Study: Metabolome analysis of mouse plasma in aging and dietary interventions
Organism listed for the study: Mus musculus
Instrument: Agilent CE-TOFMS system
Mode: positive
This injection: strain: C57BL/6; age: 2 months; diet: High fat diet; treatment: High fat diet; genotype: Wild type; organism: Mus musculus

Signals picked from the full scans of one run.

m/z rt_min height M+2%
66.780 5.21 4.0e3 -
66.988 5.21 3.3e3 -
165.004 5.24 2.9e3 -
66.196 5.27 1.2e4 -
457.353 5.28 2.7e3 -
65.864 5.29 1.1e4 -
83.149 5.32 2.8e3 -
93.049 5.34 2.9e3 -
66.550 5.37 4.8e3 -
297.239 5.37 2.8e3 -
369.295 5.38 3.9e3 -
65.846 5.39 1.1e4 -
425.213 5.41 7.1e3 -
69.000 5.41 5.4e3 -
165.003 5.42 2.8e3 -
65.874 5.44 1.1e4 -
83.149 5.45 2.8e3 -
66.296 5.48 6.7e3 -
162.995 5.53 3.1e3 -
355.281 5.54 6.4e3 -
165.004 5.55 2.9e3 -
183.211 5.57 2.7e3 -
457.346 5.59 2.6e3 -
87.080 5.59 2.6e3 -
135.002 5.62 4.1e3 -
66.964 5.62 3.2e3 -
297.239 5.62 2.7e3 -
164.984 5.62 2.6e3 -
107.073 5.63 3.6e3 -
97.172 5.64 8.0e3 -
66.521 5.69 4.8e3 -
93.052 5.71 2.7e3 -
93.049 5.72 2.5e3 -
66.549 5.75 4.8e3 -
134.997 5.75 4.4e3 -
83.149 5.75 2.8e3 -
66.029 5.76 8.6e3 -
66.277 5.76 7.1e3 -
66.352 5.77 6.3e3 -
107.069 5.77 3.3e3 -
